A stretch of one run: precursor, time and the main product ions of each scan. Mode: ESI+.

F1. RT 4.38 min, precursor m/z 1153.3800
idx, mass/charge, rel_int %
1, 195.1164, 5
2, 279.1394, 100
3, 280.1428, 15
4, 544.2864, 9
5, 641.3408, 6
6, 662.3784, 6
7, 818.1124, 6
8, 835.4515, 10
9, 836.4550, 5
10, 850.4610, 5
11, 875.4786, 5
12, 885.4898, 5
13, 885.9893, 6
14, 934.0121, 5
15, 934.5181, 5
16, 982.5427, 7
17, 983.0449, 8
18, 983.5438, 5
19, 1079.5991, 13
20, 1080.0988, 14
21, 1080.6002, 10
22, 1081.1007, 5

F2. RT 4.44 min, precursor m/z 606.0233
idx, mass/charge, rel_int %
1, 86.0986, 7
2, 87.0485, 10
3, 89.0618, 22
4, 91.0564, 10
5, 110.0744, 35
6, 119.0512, 11
7, 133.0626, 16
8, 133.0892, 34
9, 136.0783, 100
10, 177.1163, 16
11, 217.1382, 8
12, 221.1008, 8
13, 231.0641, 9
14, 245.1356, 9
15, 305.1656, 8
16, 349.1901, 10
17, 393.2168, 11
18, 437.2456, 12
19, 481.2723, 14
20, 525.3005, 17
21, 569.3307, 14
22, 570.3317, 8

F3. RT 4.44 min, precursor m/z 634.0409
idx, mass/charge, rel_int %
1, 89.0618, 34
2, 91.0565, 9
3, 110.0742, 10
4, 133.0627, 15
5, 133.0887, 49
6, 136.0786, 100
7, 137.0829, 12
8, 144.0797, 9
9, 177.1169, 20
10, 231.1272, 9
11, 305.1628, 12
12, 349.1932, 15
13, 393.2161, 21
14, 437.2458, 24
15, 481.2721, 36
16, 482.2740, 9
17, 525.2960, 37
18, 526.3010, 11
19, 569.3246, 41
20, 570.3264, 9
21, 613.3547, 23
22, 614.3607, 9

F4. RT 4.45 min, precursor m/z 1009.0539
idx, mass/charge, rel_int %
1, 70.0668, 9
2, 126.0575, 14
3, 155.0844, 11
4, 195.1171, 14
5, 274.1609, 9
6, 279.1401, 100
7, 280.1423, 15
8, 302.1557, 14
9, 575.3099, 11
10, 662.3781, 12
11, 662.8802, 11
12, 702.3789, 9
13, 843.4799, 10
14, 843.9841, 8
15, 850.4653, 19
16, 851.4641, 12
17, 940.5311, 18
18, 941.0364, 18
19, 941.5369, 11
20, 982.5428, 9
21, 983.0450, 14
22, 983.5475, 9

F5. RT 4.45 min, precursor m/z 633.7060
idx, mass/charge, rel_int %
1, 87.0471, 9
2, 89.0614, 29
3, 91.0557, 9
4, 110.0740, 19
5, 119.0515, 11
6, 120.0831, 9
7, 133.0654, 8
8, 133.0886, 50
9, 136.0781, 100
10, 137.0798, 13
11, 177.1157, 13
12, 251.1066, 8
13, 285.1402, 14
14, 305.1638, 8
15, 349.1893, 11
16, 393.2215, 11
17, 437.2471, 13
18, 481.2730, 20
19, 525.3004, 25
20, 569.3229, 24
21, 570.3271, 7
22, 613.3556, 14

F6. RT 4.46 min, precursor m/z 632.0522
idx, mass/charge, rel_int %
1, 87.0457, 7
2, 89.0623, 21
3, 91.0571, 8
4, 110.0740, 11
5, 119.0504, 9
6, 120.0835, 9
7, 133.0640, 11
8, 133.0886, 24
9, 136.0782, 100
10, 137.0818, 14
11, 177.1148, 8
12, 257.1473, 7
13, 267.1161, 6
14, 285.1405, 17
15, 349.1920, 7
16, 393.2182, 6
17, 437.2480, 8
18, 481.2746, 12
19, 525.2993, 19
20, 569.3282, 12
21, 570.3383, 6
22, 613.3531, 12

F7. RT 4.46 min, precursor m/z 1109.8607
idx, mass/charge, rel_int %
1, 195.1171, 16
2, 226.1231, 24
3, 323.1779, 23
4, 341.1894, 20
5, 394.2164, 18
6, 438.2442, 60
7, 473.2501, 16
8, 535.2985, 61
9, 536.3013, 20
10, 548.2957, 21
11, 557.3193, 19
12, 596.8226, 28
13, 597.3252, 18
14, 614.3441, 34
15, 632.3534, 44
16, 729.4080, 100
17, 730.4109, 47
18, 732.3865, 17
19, 876.4763, 18
20, 1095.5845, 83
21, 1096.5890, 52
22, 1097.5950, 20

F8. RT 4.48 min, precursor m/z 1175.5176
idx, mass/charge, rel_int %
1, 183.1528, 41
2, 211.1491, 64
3, 245.0820, 35
4, 304.1684, 42
5, 310.2198, 77
6, 360.1117, 29
7, 433.2134, 52
8, 455.1871, 54
9, 548.2419, 100
10, 584.2319, 30
11, 661.3287, 44
12, 699.2626, 54
13, 798.3300, 30
14, 808.4024, 46
15, 822.3615, 29
16, 822.8613, 30
17, 936.4608, 31
18, 1033.5098, 48
19, 1034.0110, 55
20, 1034.5139, 31
21, 1044.5013, 38
22, 1045.0023, 41

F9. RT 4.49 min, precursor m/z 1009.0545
idx, mass/charge, rel_int %
1, 126.0577, 9
2, 155.0846, 12
3, 195.1168, 12
4, 274.1614, 9
5, 279.1399, 100
6, 280.1419, 18
7, 302.1575, 18
8, 331.1848, 10
9, 456.2324, 11
10, 474.2722, 9
11, 575.3097, 12
12, 662.3768, 13
13, 843.4792, 13
14, 843.9776, 9
15, 850.4653, 26
16, 851.4651, 14
17, 940.5358, 17
18, 941.0366, 21
19, 941.5352, 12
20, 982.5450, 15
21, 983.0505, 13
22, 983.5503, 10

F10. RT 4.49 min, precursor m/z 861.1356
idx, mass/charge, rel_int %
1, 155.0844, 18
2, 195.1163, 34
3, 217.1377, 18
4, 279.1403, 51
5, 292.1714, 21
6, 302.1570, 48
7, 323.1799, 31
8, 331.1841, 22
9, 376.1954, 96
10, 377.1964, 21
11, 400.2187, 20
12, 401.2248, 18
13, 473.2484, 98
14, 474.2524, 21
15, 533.3209, 23
16, 570.3039, 72
17, 667.3589, 92
18, 668.3677, 39
19, 696.3865, 100
20, 697.3891, 45
21, 702.3766, 22
22, 764.4138, 19

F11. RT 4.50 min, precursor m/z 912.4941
idx, mass/charge, rel_int %
1, 126.0577, 21
2, 155.0844, 25
3, 195.1166, 31
4, 217.1376, 20
5, 279.1415, 48
6, 302.1566, 46
7, 323.1793, 27
8, 331.1833, 21
9, 376.1952, 100
10, 377.1982, 24
11, 400.2195, 27
12, 401.2273, 23
13, 473.2504, 90
14, 474.2572, 29
15, 570.3038, 48
16, 667.3599, 92
17, 668.3627, 39
18, 702.3744, 20
19, 850.4645, 58
20, 851.4691, 25
21, 861.4701, 64
22, 862.4727, 31

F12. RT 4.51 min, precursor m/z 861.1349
idx, mass/charge, rel_int %
1, 70.0673, 20
2, 155.0845, 19
3, 195.1171, 31
4, 212.1082, 18
5, 217.1395, 20
6, 279.1394, 61
7, 302.1564, 44
8, 323.1782, 30
9, 376.1954, 100
10, 377.1990, 22
11, 400.2195, 19
12, 473.2501, 99
13, 474.2542, 29
14, 533.3213, 26
15, 570.3054, 57
16, 571.3069, 18
17, 667.3604, 85
18, 668.3646, 39
19, 696.3865, 100
20, 697.3901, 37
21, 702.3748, 19
22, 764.4137, 19

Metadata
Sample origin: Homo sapiens
MS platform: maXis
Time: time point 9
Material: saliva
Extract: methanol
Title: SEED - Saliva Metabolomics
